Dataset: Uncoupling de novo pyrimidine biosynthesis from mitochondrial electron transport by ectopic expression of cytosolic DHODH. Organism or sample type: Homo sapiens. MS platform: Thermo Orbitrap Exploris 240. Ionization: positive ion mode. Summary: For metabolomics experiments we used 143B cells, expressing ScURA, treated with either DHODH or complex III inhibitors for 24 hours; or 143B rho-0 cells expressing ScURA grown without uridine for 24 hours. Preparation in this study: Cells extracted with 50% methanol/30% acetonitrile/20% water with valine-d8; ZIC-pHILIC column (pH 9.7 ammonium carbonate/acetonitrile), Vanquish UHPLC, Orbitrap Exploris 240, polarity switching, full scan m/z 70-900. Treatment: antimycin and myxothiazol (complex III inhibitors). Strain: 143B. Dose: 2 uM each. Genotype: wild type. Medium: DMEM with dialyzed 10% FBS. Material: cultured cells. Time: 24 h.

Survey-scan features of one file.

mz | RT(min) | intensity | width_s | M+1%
742.810 | 13.42 | 8.7e4 | 32 | -
726.847 | 13.45 | 2.9e5 | 122 | -
240.144 | 13.45 | 1.0e5 | 8 | -
239.967 | 13.47 | 1.7e5 | 154 | -
194.085 | 13.58 | 1.4e6 | 5 | -
257.978 | 13.59 | 3.0e5 | 154 | -
193.998 | 13.61 | 9.4e5 | 136 | -
572.850 | 13.61 | 1.4e5 | 130 | -
158.961 | 13.62 | 1.3e5 | 141 | -
212.088 | 13.64 | 7.8e4 | 34 | -
235.966 | 13.72 | 2.2e5 | 131 | -
396.887 | 13.72 | 1.9e5 | 144 | -
212.090 | 13.72 | 9.0e4 | 16 | -
412.864 | 13.73 | 9.8e4 | 147 | -
841.869 | 13.75 | 1.5e5 | 8 | -
259.966 | 13.75 | 1.1e5 | 131 | -
104.071 | 13.78 | 1.1e6 | 26 | -
841.784 | 13.80 | 1.2e5 | 8 | -
213.095 | 13.81 | 7.9e4 | 22 | -
212.101 | 13.81 | 7.7e4 | 26 | -
550.881 | 13.83 | 9.6e5 | 139 | -
398.875 | 13.86 | 9.6e4 | 100 | -
430.837 | 13.86 | 8.5e4 | 146 | -
193.998 | 13.87 | 9.2e5 | 15 | -
748.829 | 13.94 | 2.2e5 | 55 | -
841.617 | 13.94 | 7.9e4 | 17 | -
302.976 | 13.98 | 1.4e5 | 148 | -
236.909 | 13.98 | 8.5e4 | 44 | -
594.832 | 13.98 | 7.9e4 | 50 | -
572.863 | 14.00 | 6.2e5 | 56 | -
770.811 | 14.00 | 1.5e5 | 18 | -
420.857 | 14.00 | 8.7e4 | 22 | -
277.927 | 14.01 | 9.0e4 | 157 | -
842.119 | 14.01 | 7.9e4 | 7 | -
396.899 | 14.03 | 1.3e6 | 32 | 3
594.845 | 14.03 | 4.7e5 | 14 | -
792.793 | 14.03 | 1.1e5 | 7 | -
418.881 | 14.05 | 1.0e6 | 8 | -
128.954 | 14.05 | 1.0e6 | 4 | -
616.827 | 14.05 | 3.4e5 | 7 | -
638.810 | 14.05 | 2.8e5 | 6 | -
340.894 | 14.05 | 1.0e5 | 7 | -
440.863 | 14.06 | 8.3e5 | 7 | -
660.792 | 14.06 | 2.3e5 | 6 | -
362.876 | 14.06 | 9.1e4 | 7 | -
322.890 | 14.06 | 8.1e4 | 7 | -
462.845 | 14.08 | 6.6e5 | 7 | -
484.827 | 14.08 | 3.0e5 | 6 | -
546.828 | 14.08 | 2.2e5 | 6 | -
682.774 | 14.08 | 2.1e5 | 5 | -
630.810 | 14.08 | 1.1e5 | 5 | -
164.930 | 14.08 | 8.2e4 | 14 | -
286.881 | 14.09 | 9.3e5 | 18 | -
568.809 | 14.09 | 1.5e5 | 6 | -
590.791 | 14.09 | 1.2e5 | 6 | -
326.874 | 14.11 | 5.7e5 | 8 | -
392.845 | 14.11 | 3.2e5 | 7 | -
370.863 | 14.11 | 3.1e5 | 8 | -
454.846 | 14.11 | 2.4e5 | 7 | -
538.828 | 14.11 | 2.1e5 | 20 | -
476.828 | 14.11 | 1.5e5 | 7 | -
578.847 | 14.11 | 1.3e5 | 7 | -
304.892 | 14.11 | 1.2e5 | 8 | -
494.864 | 14.11 | 1.0e5 | 7 | -
600.829 | 14.11 | 7.8e4 | 6 | -
706.793 | 14.12 | 1.2e5 | 6 | -
622.810 | 14.12 | 1.1e5 | 7 | -
666.775 | 14.14 | 1.1e5 | 14 | -
316.188 | 14.23 | 2.6e5 | 21 | 21
308.886 | 14.23 | 8.7e4 | 7 | -
139.123 | 14.25 | 1.6e5 | 186 | -
212.095 | 14.26 | 9.5e5 | 5 | -
234.077 | 14.26 | 8.4e5 | 21 | -
168.949 | 14.28 | 9.1e5 | 6 | -
212.033 | 14.28 | 4.2e5 | 28 | -
340.866 | 14.28 | 3.2e5 | 15 | -
128.947 | 14.28 | 3.1e5 | 26 | -
348.881 | 14.28 | 2.9e5 | 9 | -
516.846 | 14.28 | 2.5e5 | 16 | -
128.960 | 14.28 | 1.4e5 | 7 | -
261.121 | 14.28 | 1.1e5 | 16 | -
158.165 | 14.30 | 2.8e5 | 21 | -
60.985 | 14.30 | 2.5e5 | 5 | -
203.223 | 14.30 | 1.8e5 | 13 | -
268.893 | 14.30 | 1.2e5 | 9 | -
234.896 | 14.30 | 9.1e4 | 6 | -
292.876 | 14.31 | 4.6e5 | 13 | -
334.866 | 14.31 | 1.8e5 | 5 | -
432.864 | 14.31 | 1.6e5 | 11 | -
95.219 | 14.31 | 1.4e5 | 5 | -
274.900 | 14.33 | 7.9e5 | 7 | -
168.941 | 14.33 | 4.6e5 | 12 | -
261.131 | 14.33 | 2.8e5 | 31 | -
68.312 | 14.33 | 2.6e5 | 6 | -
85.221 | 14.33 | 2.6e5 | 6 | -
75.201 | 14.33 | 2.6e5 | 5 | -
432.838 | 14.33 | 2.1e5 | 6 | -
234.904 | 14.33 | 1.9e5 | 16 | -
79.648 | 14.33 | 1.9e5 | 6 | -
235.080 | 14.33 | 1.0e5 | 7 | -
